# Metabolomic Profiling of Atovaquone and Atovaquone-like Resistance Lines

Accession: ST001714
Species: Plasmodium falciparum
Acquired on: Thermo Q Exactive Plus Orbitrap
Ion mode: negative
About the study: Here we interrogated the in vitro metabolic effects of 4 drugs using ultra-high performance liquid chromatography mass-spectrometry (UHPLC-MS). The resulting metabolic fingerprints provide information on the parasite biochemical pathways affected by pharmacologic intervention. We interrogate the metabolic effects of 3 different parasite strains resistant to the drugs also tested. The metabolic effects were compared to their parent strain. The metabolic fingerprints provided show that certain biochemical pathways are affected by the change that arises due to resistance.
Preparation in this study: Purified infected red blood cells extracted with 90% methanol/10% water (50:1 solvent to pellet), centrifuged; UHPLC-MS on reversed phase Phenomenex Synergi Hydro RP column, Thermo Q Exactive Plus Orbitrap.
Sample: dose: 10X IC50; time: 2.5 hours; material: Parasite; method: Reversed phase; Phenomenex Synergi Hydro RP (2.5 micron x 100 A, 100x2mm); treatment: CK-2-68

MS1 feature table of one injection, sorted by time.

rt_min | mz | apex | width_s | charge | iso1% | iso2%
2.92 | 143.021 | 9.7e4 | 45 | - | - | -
2.94 | 130.944 | 2.6e5 | 55 | - | - | -
2.99 | 271.055 | 4.7e5 | 9 | 1 | 9 | -
2.99 | 225.017 | 4.1e5 | 8 | 1 | 6 | -
2.99 | 217.083 | 3.3e5 | 8 | 1 | 8 | -
2.99 | 293.037 | 1.8e5 | 9 | 1 | 10 | -
3.00 | 214.988 | 2.4e5 | 8 | 1 | 5 | 31
3.00 | 288.977 | 1.1e5 | 9 | - | - | -
3.01 | 287.020 | 1.5e5 | 9 | 1 | 10 | -
3.02 | 134.047 | 5.2e5 | 8 | 1 | 6 | -
3.03 | 233.078 | 5.0e5 | 8 | 1 | 9 | -
3.06 | 260.089 | 2.8e5 | 8 | 1 | 10 | -
3.06 | 335.090 | 1.4e5 | 8 | 1 | 11 | -
3.10 | 285.070 | 1.4e5 | 9 | 1 | 11 | -
3.10 | 217.119 | 1.2e5 | 6 | 1 | 14 | -
3.12 | 460.180 | 1.4e5 | 8 | 1 | 17 | -
3.13 | 204.071 | 1.2e5 | 9 | 1 | 18 | -
3.17 | 246.073 | 3.6e5 | 9 | 1 | 10 | -
3.18 | 301.065 | 1.3e5 | 9 | 1 | 10 | -
3.20 | 412.220 | 3.6e5 | 6 | 1 | 18 | -
3.21 | 96.970 | 6.3e5 | 64 | - | - | -
3.21 | 395.191 | 2.0e5 | 7 | 1 | 15 | -
3.21 | 203.973 | 1.4e5 | 45 | - | - | -
3.22 | 201.124 | 2.9e5 | 7 | 1 | 8 | -
3.29 | 180.088 | 5.1e5 | 261 | - | - | -
3.31 | 121.029 | 7.3e5 | 125 | 1 | 8 | -
3.31 | 223.020 | 6.6e5 | 41 | - | - | -
3.31 | 232.975 | 4.4e5 | 45 | - | - | -
3.31 | 263.994 | 3.7e5 | 45 | - | - | -
3.31 | 169.048 | 2.8e5 | 44 | - | - | -
3.31 | 127.001 | 2.4e5 | 41 | - | - | -
3.31 | 178.973 | 2.3e5 | 41 | - | - | -
3.31 | 158.119 | 1.4e5 | 65 | - | - | -
3.31 | 236.971 | 1.2e5 | 44 | - | - | -
3.31 | 381.009 | 1.0e5 | 33 | - | - | -
3.32 | 299.006 | 5.4e5 | 36 | 1 | 10 | -
3.32 | 305.023 | 1.7e5 | 32 | - | - | -
3.32 | 202.987 | 1.4e5 | 34 | - | - | -
3.33 | 234.976 | 3.1e5 | 45 | - | - | -
3.33 | 336.120 | 1.4e5 | 6 | 1 | 12 | -
3.33 | 375.152 | 1.1e5 | 15 | 1 | 18 | -
3.35 | 291.989 | 3.7e5 | 62 | - | - | -
3.35 | 245.034 | 1.0e5 | 41 | - | - | -
3.38 | 191.073 | 1.4e5 | 23 | - | - | -
3.39 | 187.109 | 1.1e5 | 5 | - | - | -
3.40 | 244.014 | 6.4e5 | 5 | 1 | 9 | -
3.40 | 250.031 | 4.6e5 | 4 | 1 | 7 | -
3.40 | 326.017 | 1.8e5 | 4 | 1 | 9 | -
3.41 | 266.005 | 2.5e5 | 8 | 1 | 6 | -
3.41 | 285.964 | 2.0e5 | 6 | 1 | 10 | -
3.41 | 353.028 | 2.0e5 | 4 | 1 | 13 | -
3.41 | 260.089 | 1.4e5 | 10 | 1 | 12 | -
3.41 | 359.045 | 1.4e5 | 5 | 1 | 14 | -
3.43 | 159.939 | 2.0e5 | 52 | - | - | -
3.44 | 115.921 | 2.2e5 | 2 | - | - | -
3.44 | 146.014 | 1.4e5 | 4 | - | - | -
3.44 | 247.093 | 1.3e5 | 8 | - | - | -
3.45 | 146.027 | 4.6e5 | 4 | - | - | -
3.45 | 160.935 | 4.4e5 | 11 | - | - | -
3.45 | 484.116 | 3.6e5 | 7 | 1 | 18 | -
3.45 | 500.081 | 2.6e5 | 8 | - | - | -
3.45 | 114.934 | 1.9e5 | 16 | - | - | -
3.45 | 347.018 | 1.9e5 | 18 | - | - | -
3.45 | 258.978 | 1.3e5 | 6 | - | - | -
3.45 | 506.098 | 1.1e5 | 8 | 1 | 19 | -
3.45 | 349.019 | 1.1e5 | 16 | - | - | -
3.45 | 132.923 | 9.3e4 | 106 | - | - | -
3.46 | 100.934 | 1.4e5 | 72 | - | - | -
3.47 | 146.029 | 6.3e5 | 3 | - | - | -
3.47 | 478.099 | 4.3e5 | 16 | - | - | -
3.47 | 331.055 | 3.1e5 | 11 | 1 | 11 | 13
3.47 | 115.921 | 2.2e5 | 8 | - | - | -
3.47 | 515.045 | 1.7e5 | 12 | - | - | -
3.48 | 237.088 | 3.0e5 | 6 | 1 | 15 | -
3.48 | 146.023 | 2.2e5 | 3 | - | - | -
3.48 | 145.795 | 1.9e5 | 4 | - | - | -
3.48 | 406.123 | 1.1e5 | 5 | - | - | -
3.49 | 384.141 | 2.2e5 | 6 | 1 | 20 | -
3.49 | 233.078 | 1.9e5 | 12 | - | - | -
3.49 | 146.008 | 1.4e5 | 5 | - | - | -
3.50 | 215.051 | 1.3e5 | 8 | - | - | -
3.51 | 244.023 | 7.2e5 | 19 | - | - | -
3.51 | 129.039 | 7.1e5 | 5 | 1 | 11 | -
3.51 | 493.063 | 2.7e5 | 15 | 1 | 22 | -
3.52 | 213.053 | 3.5e5 | 9 | - | - | -
3.52 | 146.009 | 3.1e5 | 6 | - | - | -
3.53 | 183.971 | 6.0e5 | 15 | - | - | -
3.53 | 146.081 | 2.6e5 | 3 | - | - | -
3.53 | 587.205 | 1.5e5 | 9 | - | - | -
3.53 | 479.102 | 9.5e4 | 14 | - | - | -
3.54 | 146.023 | 5.6e5 | 3 | - | - | -
3.54 | 146.068 | 5.0e5 | 4 | - | - | -
3.54 | 201.981 | 4.4e5 | 15 | - | - | -
3.54 | 146.076 | 4.4e5 | 3 | - | - | -
3.54 | 146.014 | 4.3e5 | 5 | - | - | -
3.55 | 146.060 | 7.1e5 | 4 | 1 | 9 | -
3.55 | 145.996 | 2.4e5 | 2 | - | - | -
3.55 | 146.019 | 2.1e5 | 4 | - | - | -
3.55 | 146.297 | 1.8e5 | 7 | - | - | -
3.55 | 295.103 | 1.3e5 | 10 | - | - | -
3.56 | 145.795 | 3.3e5 | 3 | - | - | -
3.56 | 129.019 | 2.1e5 | 13 | - | - | -
3.56 | 149.053 | 1.8e5 | 11 | - | - | -
3.56 | 734.258 | 2.7e5 | 8 | 2 | 47 | -
3.57 | 660.732 | 1.1e5 | 6 | - | - | -
3.59 | 246.971 | 1.9e5 | 16 | - | - | -
3.60 | 146.077 | 5.2e5 | 7 | - | - | -
3.60 | 146.015 | 4.6e5 | 7 | - | - | -
3.60 | 412.134 | 2.5e5 | 10 | - | - | -
3.61 | 146.068 | 4.7e5 | 5 | 1 | 10 | -
3.61 | 146.072 | 1.7e5 | 6 | - | - | -
3.62 | 146.033 | 7.4e5 | 3 | 1 | 7 | -
3.62 | 146.023 | 5.5e5 | 3 | - | - | -
3.62 | 146.061 | 4.3e5 | 4 | - | - | -
3.62 | 146.068 | 3.5e5 | 5 | 1 | 13 | -
3.62 | 146.030 | 3.2e5 | 6 | 1 | 16 | -
3.63 | 117.929 | 4.2e5 | 6 | 1 | 10 | -
3.63 | 300.120 | 2.3e5 | 9 | - | - | -
3.63 | 89.024 | 1.5e5 | 12 | - | - | -
3.64 | 146.070 | 2.2e5 | 3 | - | - | -
3.64 | 376.136 | 1.0e5 | 9 | - | - | -
3.65 | 401.169 | 1.3e5 | 7 | - | - | -
3.66 | 254.116 | 6.4e5 | 8 | 1 | 8 | -
3.70 | 561.136 | 1.6e5 | 9 | 1 | 25 | -
3.71 | 145.795 | 1.1e5 | 5 | - | - | -
3.72 | 481.155 | 5.7e5 | 8 | - | - | -
3.72 | 230.080 | 4.1e5 | 10 | 1 | 8 | -
3.72 | 185.093 | 3.4e5 | 10 | - | - | -
3.72 | 459.173 | 2.4e5 | 8 | 1 | 25 | -
3.72 | 114.934 | 2.1e5 | 42 | - | - | -
3.72 | 327.060 | 1.6e5 | 9 | - | - | -
3.72 | 567.153 | 1.1e5 | 10 | 1 | 31 | -
3.73 | 429.047 | 1.7e5 | 11 | - | - | -
3.74 | 115.921 | 1.8e5 | 4 | - | - | -
3.74 | 146.068 | 1.5e5 | 5 | - | - | -
3.75 | 329.008 | 4.3e5 | 9 | - | - | -
3.75 | 229.047 | 1.5e5 | 12 | 1 | 8 | -
3.75 | 482.158 | 1.3e5 | 8 | - | - | -
3.75 | 203.067 | 9.3e4 | 11 | - | - | -
3.77 | 612.263 | 9.2e4 | 6 | 1 | 30 | -
3.78 | 414.083 | 9.4e4 | 9 | - | - | -
3.79 | 420.100 | 1.2e5 | 14 | 1 | 17 | -
3.80 | 146.064 | 1.2e5 | 5 | - | - | -
3.81 | 404.155 | 2.3e5 | 8 | 1 | 20 | -
3.81 | 327.051 | 1.1e5 | 11 | 1 | 17 | -
3.82 | 158.939 | 6.7e5 | 197 | 1 | 3 | -
3.82 | 168.028 | 6.4e5 | 22 | 1 | 6 | -
3.82 | 311.086 | 5.9e5 | 10 | - | - | -
3.82 | 244.014 | 4.9e5 | 21 | - | - | -
3.82 | 159.939 | 1.8e5 | 24 | - | - | -
3.83 | 373.209 | 1.9e5 | 8 | 1 | 16 | -
3.83 | 333.068 | 9.5e4 | 9 | - | - | -
3.84 | 285.964 | 9.6e4 | 20 | 1 | 13 | -
3.86 | 289.115 | 2.6e5 | 12 | 1 | 12 | -
3.88 | 296.136 | 2.1e5 | 7 | 1 | 13 | -
3.91 | 274.104 | 2.6e5 | 12 | - | - | -
3.92 | 217.083 | 1.6e5 | 11 | 1 | 9 | -
3.93 | 326.017 | 1.4e5 | 23 | 1 | 12 | -
3.95 | 250.031 | 3.4e5 | 22 | 1 | 7 | -
3.96 | 156.103 | 3.3e5 | 338 | - | - | -
3.96 | 141.092 | 3.1e5 | 349 | - | - | -
3.96 | 234.976 | 2.9e5 | 30 | - | - | -
3.96 | 148.061 | 2.5e5 | 203 | 1 | 6 | -
3.96 | 218.006 | 2.2e5 | 29 | - | - | -
3.96 | 171.139 | 1.7e5 | 217 | - | - | -
3.96 | 191.073 | 1.3e5 | 28 | - | - | -
3.99 | 219.077 | 2.2e5 | 6 | - | - | -
4.00 | 169.048 | 2.3e5 | 29 | - | - | -
4.00 | 202.987 | 1.5e5 | 24 | - | - | -
4.01 | 218.140 | 5.8e5 | 350 | - | - | -
4.01 | 142.020 | 4.2e5 | 31 | - | - | -
4.01 | 140.012 | 1.7e5 | 32 | - | - | -
4.01 | 242.080 | 9.8e4 | 32 | - | - | -
4.02 | 236.971 | 1.1e5 | 30 | - | - | -
4.07 | 156.991 | 1.9e5 | 30 | - | - | -
4.07 | 201.026 | 9.9e4 | 29 | - | - | -
4.07 | 314.136 | 9.3e4 | 12 | 1 | 12 | -
4.10 | 299.006 | 4.5e5 | 24 | 1 | 8 | -
4.10 | 305.023 | 1.2e5 | 21 | - | - | -
4.11 | 232.975 | 4.6e5 | 32 | - | - | -
4.15 | 341.147 | 6.5e5 | 8 | 1 | 15 | -
4.15 | 223.020 | 5.3e5 | 25 | - | - | -
4.16 | 203.973 | 1.2e5 | 31 | - | - | -
4.17 | 178.973 | 1.9e5 | 25 | - | - | -
4.19 | 127.001 | 2.4e5 | 24 | - | - | -
4.22 | 250.093 | 1.6e5 | 11 | 1 | 9 | -
4.24 | 431.178 | 1.7e5 | 8 | 1 | 21 | -
4.25 | 301.065 | 1.8e5 | 11 | 1 | 11 | -
4.25 | 312.001 | 1.5e5 | 11 | - | - | -
4.26 | 236.015 | 3.6e5 | 10 | - | - | -
4.28 | 276.084 | 1.8e5 | 12 | - | - | -
4.29 | 132.014 | 1.3e5 | 2 | - | - | -
4.30 | 219.044 | 2.2e5 | 22 | - | - | -
4.30 | 215.037 | 9.5e4 | 22 | - | - | -
4.31 | 133.027 | 1.3e5 | 5 | - | - | -
4.32 | 92.047 | 1.0e5 | 5 | - | - | -
4.33 | 309.032 | 2.8e5 | 17 | 1 | 11 | -
4.33 | 304.984 | 1.4e5 | 20 | - | - | -
4.33 | 116.007 | 1.1e5 | 13 | - | - | -
4.34 | 160.935 | 3.4e5 | 22 | - | - | -
4.34 | 251.989 | 1.7e5 | 20 | - | - | -
4.34 | 363.036 | 1.3e5 | 15 | - | - | -
4.35 | 271.948 | 2.0e5 | 19 | - | - | -
4.35 | 297.071 | 1.0e5 | 11 | - | - | -
4.36 | 134.034 | 4.3e5 | 13 | - | - | -
4.36 | 132.045 | 2.1e5 | 4 | 1 | 5 | -
4.36 | 119.017 | 1.6e5 | 14 | - | - | -
4.36 | 303.024 | 1.1e5 | 13 | - | - | -
4.36 | 314.042 | 9.8e4 | 16 | - | - | -
4.37 | 317.979 | 4.7e5 | 13 | - | - | -
4.37 | 442.069 | 3.4e5 | 10 | 1 | 14 | -
4.37 | 436.052 | 3.1e5 | 10 | 1 | 14 | -
4.37 | 230.007 | 2.3e5 | 15 | - | - | -
4.37 | 132.045 | 1.9e5 | 8 | 1 | 5 | -
4.37 | 303.015 | 1.3e5 | 15 | - | - | -
4.37 | 270.078 | 1.3e5 | 9 | - | - | -
4.38 | 322.990 | 1.3e5 | 13 | - | - | -
4.38 | 472.998 | 1.1e5 | 11 | 1 | 14 | -
4.39 | 133.027 | 2.0e5 | 10 | - | - | -
4.39 | 447.080 | 1.5e5 | 11 | - | - | -
4.39 | 92.047 | 1.3e5 | 4 | - | - | -
4.40 | 114.020 | 7.0e5 | 14 | 1 | 6 | 1
4.40 | 265.068 | 4.0e5 | 10 | 1 | 10 | -
4.40 | 231.955 | 3.5e5 | 13 | - | - | -
4.40 | 136.037 | 2.5e5 | 13 | - | - | -
4.40 | 143.976 | 1.8e5 | 13 | - | - | -
4.40 | 441.063 | 1.3e5 | 10 | - | - | -
4.40 | 458.034 | 9.8e4 | 13 | 1 | 19 | -
4.42 | 92.047 | 1.2e5 | 5 | - | - | -
4.48 | 132.046 | 1.3e5 | 5 | - | - | -
4.48 | 324.997 | 1.2e5 | 18 | - | - | -
4.49 | 229.998 | 4.9e5 | 23 | 1 | 8 | -
4.53 | 393.109 | 3.7e5 | 12 | 1 | 14 | -
4.53 | 344.071 | 2.9e5 | 10 | 1 | 11 | -
4.53 | 322.089 | 2.6e5 | 10 | 1 | 12 | -
4.54 | 162.042 | 1.2e5 | 6 | - | - | -
4.54 | 366.053 | 9.4e4 | 9 | 1 | 15 | -
4.60 | 154.014 | 1.4e5 | 11 | - | - | -
4.60 | 379.111 | 1.2e5 | 8 | 1 | 12 | -
4.60 | 366.215 | 1.2e5 | 9 | 1 | 15 | -
4.60 | 288.977 | 1.0e5 | 12 | 1 | 11 | -
4.60 | 127.051 | 9.3e4 | 12 | - | - | -
4.61 | 293.037 | 1.6e5 | 9 | 1 | 8 | -
4.62 | 287.020 | 1.8e5 | 11 | 1 | 9 | -
4.68 | 228.049 | 1.3e5 | 37 | - | - | -
4.76 | 228.063 | 3.5e5 | 14 | 1 | 8 | -
4.78 | 268.055 | 2.5e5 | 13 | 1 | 9 | -
4.88 | 181.010 | 1.5e5 | 84 | - | - | -
4.91 | 89.024 | 1.8e5 | 79 | - | - | -
4.91 | 303.095 | 9.8e4 | 12 | - | - | -
4.93 | 169.048 | 2.6e5 | 124 | - | - | -
4.94 | 96.970 | 6.4e5 | 79 | - | - | -
4.96 | 384.099 | 1.6e5 | 10 | 1 | 15 | -
5.06 | 360.116 | 2.5e5 | 22 | 1 | 13 | -
5.06 | 219.062 | 1.0e5 | 13 | - | - | -
5.06 | 201.052 | 9.2e4 | 12 | - | - | -
5.11 | 231.099 | 3.1e5 | 13 | 1 | 9 | -
5.11 | 225.049 | 2.1e5 | 15 | 1 | 8 | -
5.11 | 254.116 | 2.1e5 | 15 | 1 | 10 | -
5.12 | 185.057 | 3.7e5 | 14 | 1 | 8 | -
5.26 | 331.046 | 1.1e5 | 13 | 1 | 10 | -
5.27 | 255.060 | 5.6e5 | 13 | 1 | 11 | -
5.27 | 128.035 | 2.1e5 | 21 | 1 | 7 | -
5.27 | 337.063 | 1.2e5 | 11 | 1 | 11 | -
5.27 | 308.099 | 9.6e4 | 23 | - | - | -
5.32 | 260.089 | 4.8e5 | 13 | 1 | 11 | -
5.33 | 198.041 | 1.8e5 | 9 | 1 | 9 | -
5.46 | 203.973 | 1.5e5 | 135 | - | - | -
5.49 | 223.020 | 7.3e5 | 76 | - | - | -
5.49 | 127.001 | 3.3e5 | 76 | - | - | -
5.49 | 305.023 | 1.9e5 | 70 | 1 | 12 | -
5.49 | 245.034 | 1.0e5 | 77 | 1 | 10 | -
5.53 | 299.006 | 6.3e5 | 75 | - | - | -
5.53 | 381.009 | 1.3e5 | 70 | - | - | -
5.59 | 251.071 | 1.6e5 | 11 | 1 | 10 | -
5.60 | 312.081 | 1.7e5 | 14 | 1 | 11 | -
5.67 | 505.161 | 2.9e5 | 17 | 1 | 20 | -
5.72 | 272.089 | 6.7e5 | 13 | 1 | 10 | -
5.72 | 211.010 | 4.4e5 | 207 | - | - | -
5.72 | 294.071 | 1.1e5 | 11 | - | - | -
5.74 | 438.236 | 1.1e5 | 34 | 1 | 26 | -
5.78 | 280.020 | 2.2e5 | 9 | 1 | 7 | -
5.79 | 207.968 | 4.8e5 | 146 | 1 | 4 | -
5.79 | 323.015 | 4.7e5 | 8 | 1 | 9 | -
5.84 | 428.073 | 1.2e5 | 7 | 1 | 16 | -
5.86 | 328.078 | 2.5e5 | 12 | 1 | 15 | -
5.87 | 262.048 | 1.4e5 | 11 | - | - | -
5.88 | 351.133 | 6.4e5 | 7 | 1 | 18 | -
5.88 | 260.059 | 5.5e5 | 9 | 1 | 10 | 3
5.88 | 322.061 | 5.0e5 | 11 | 1 | 14 | -
5.88 | 329.151 | 2.4e5 | 7 | 1 | 23 | -
5.88 | 232.059 | 1.4e5 | 12 | 1 | 15 | -
5.88 | 404.064 | 1.2e5 | 12 | 1 | 19 | -
5.89 | 147.045 | 3.4e5 | 9 | - | - | -
5.89 | 337.026 | 1.0e5 | 9 | 1 | 12 | -
5.89 | 256.119 | 9.5e4 | 9 | 1 | 14 | -
5.90 | 295.141 | 1.5e5 | 8 | 1 | 14 | -
5.90 | 284.030 | 1.2e5 | 9 | 1 | 11 | -
5.91 | 652.179 | 2.5e5 | 8 | 1 | 24 | 7
5.94 | 222.030 | 1.3e5 | 11 | - | - | -
5.96 | 272.054 | 4.9e5 | 9 | 1 | 8 | -
5.96 | 487.100 | 1.7e5 | 12 | 1 | 14 | -
5.97 | 569.103 | 1.9e5 | 10 | 1 | 18 | -
5.99 | 274.104 | 4.4e5 | 13 | 1 | 10 | -
6.03 | 165.040 | 1.2e5 | 14 | - | - | -
6.06 | 425.081 | 6.2e5 | 12 | - | - | -
6.06 | 119.035 | 1.1e5 | 16 | - | - | -
6.07 | 167.997 | 1.1e5 | 14 | - | - | -
6.10 | 277.054 | 5.3e5 | 10 | 1 | 9 | -
6.10 | 307.984 | 1.4e5 | 11 | - | - | -
6.10 | 149.045 | 1.0e5 | 57 | - | - | -
6.10 | 353.040 | 1.0e5 | 12 | 1 | 15 | -
6.14 | 487.252 | 1.3e5 | 8 | 1 | 21 | -
6.16 | 105.019 | 1.9e5 | 9 | - | - | -
6.21 | 349.077 | 2.5e5 | 7 | 1 | 14 | 10
6.28 | 314.979 | 9.7e4 | 36 | - | - | -
6.52 | 241.012 | 1.5e5 | 8 | - | - | -
6.52 | 209.963 | 1.2e5 | 60 | - | - | -
6.54 | 282.084 | 5.3e5 | 5 | 1 | 10 | -
6.54 | 464.026 | 9.7e4 | 6 | 2 | 32 | -
6.55 | 543.021 | 1.9e5 | 11 | - | - | -
6.56 | 563.023 | 9.4e4 | 11 | - | - | -
6.59 | 549.038 | 1.4e5 | 12 | 1 | 18 | -
6.59 | 135.045 | 1.2e5 | 229 | - | - | -
6.70 | 221.983 | 1.3e5 | 53 | - | - | -
6.70 | 236.106 | 9.7e4 | 5 | - | - | -
6.72 | 263.994 | 4.8e5 | 147 | 1 | 6 | -
6.72 | 202.987 | 2.1e5 | 59 | - | - | -
6.72 | 236.971 | 1.5e5 | 145 | - | - | -
6.72 | 174.113 | 1.4e5 | 49 | - | - | -
6.72 | 220.996 | 1.0e5 | 142 | - | - | -
6.78 | 297.101 | 4.1e5 | 6 | 1 | 9 | 4
6.78 | 234.976 | 3.6e5 | 145 | 1 | 7 | -
6.78 | 157.123 | 3.0e5 | 361 | - | - | -
6.78 | 345.062 | 1.8e5 | 15 | - | - | -
6.78 | 201.025 | 1.5e5 | 49 | - | - | -
6.78 | 351.079 | 1.4e5 | 15 | 1 | 13 | -
6.79 | 233.964 | 1.0e5 | 49 | - | - | -
6.82 | 158.119 | 5.3e5 | 38 | 1 | 9 | -
6.82 | 232.102 | 1.7e5 | 9 | - | - | -
6.82 | 251.974 | 1.5e5 | 49 | - | - | -
6.82 | 231.978 | 1.3e5 | 36 | - | - | -
6.82 | 219.077 | 1.0e5 | 6 | - | - | -
6.82 | 313.102 | 1.0e5 | 8 | 1 | 11 | -
6.85 | 291.989 | 5.9e5 | 145 | - | - | -
6.86 | 211.001 | 6.9e5 | 13 | - | - | -
6.86 | 465.117 | 4.1e5 | 4 | 1 | 15 | -
6.86 | 384.112 | 9.4e4 | 5 | - | - | -
6.87 | 134.047 | 1.3e5 | 39 | - | - | -
6.87 | 134.045 | 1.1e5 | 4 | - | - | -
6.87 | 631.215 | 1.0e5 | 6 | 1 | 27 | -
6.88 | 190.037 | 9.8e4 | 20 | - | - | -
6.89 | 503.073 | 1.1e5 | 5 | 1 | 13 | -
6.89 | 285.255 | 9.3e4 | 16 | 1 | 17 | -
6.90 | 481.091 | 5.4e5 | 6 | 1 | 14 | 4
6.92 | 260.976 | 1.7e5 | 6 | - | - | -
6.93 | 254.959 | 7.3e5 | 7 | 1 | 4 | -
6.93 | 367.052 | 3.3e5 | 5 | 1 | 9 | -
6.93 | 264.160 | 1.2e5 | 18 | - | - | -
6.93 | 161.936 | 1.0e5 | 13 | - | - | -
6.93 | 164.957 | 9.7e4 | 5 | - | - | -
6.93 | 245.114 | 9.2e4 | 4 | - | - | -
6.94 | 292.915 | 3.4e5 | 4 | - | - | -
6.94 | 159.939 | 2.5e5 | 10 | - | - | -
6.94 | 191.073 | 2.5e5 | 11 | - | - | -
6.94 | 198.918 | 2.4e5 | 6 | - | - | -
6.94 | 465.029 | 2.1e5 | 4 | - | - | -
6.94 | 336.888 | 1.6e5 | 4 | - | - | -
6.94 | 434.864 | 1.2e5 | 4 | - | - | -
6.94 | 298.931 | 1.2e5 | 5 | - | - | -
6.94 | 241.928 | 1.1e5 | 7 | - | - | -
6.95 | 281.124 | 2.8e5 | 7 | 1 | 11 | -
6.96 | 149.045 | 1.1e5 | 15 | - | - | -
6.96 | 119.032 | 1.1e5 | 7 | - | - | -
6.97 | 269.923 | 4.2e5 | 8 | 1 | 5 | -
6.97 | 96.959 | 2.1e5 | 2 | - | - | -
6.97 | 563.006 | 1.4e5 | 5 | - | - | -
6.97 | 190.965 | 1.3e5 | 7 | - | - | -
6.97 | 221.093 | 1.1e5 | 6 | - | - | -
6.97 | 162.931 | 1.1e5 | 7 | - | - | -
6.98 | 89.024 | 3.3e5 | 32 | - | - | -
6.98 | 330.870 | 2.1e5 | 8 | - | - | -
6.98 | 526.824 | 2.0e5 | 9 | - | - | -
6.98 | 128.035 | 1.7e5 | 32 | - | - | -
6.98 | 428.847 | 1.7e5 | 7 | - | - | -
6.98 | 532.841 | 1.3e5 | 5 | - | - | -
6.98 | 117.036 | 1.2e5 | 8 | - | - | -
6.98 | 630.818 | 1.0e5 | 5 | - | - | -
6.98 | 307.879 | 1.0e5 | 13 | - | - | -
6.98 | 247.858 | 9.8e4 | 8 | - | - | -
6.99 | 510.859 | 6.7e5 | 12 | - | - | -
7.00 | 541.024 | 5.9e5 | 8 | 1 | 12 | 6
7.00 | 96.959 | 2.0e5 | 3 | - | - | -
7.01 | 216.962 | 2.9e5 | 8 | - | - | -
7.01 | 96.986 | 1.2e5 | 4 | - | - | -
7.02 | 194.975 | 1.6e5 | 2 | - | - | -
7.03 | 100.933 | 5.4e5 | 30 | - | - | -
7.03 | 178.940 | 4.6e5 | 3 | - | - | -
7.03 | 639.001 | 4.2e5 | 6 | 1 | 12 | -
7.03 | 194.918 | 3.4e5 | 2 | - | - | -
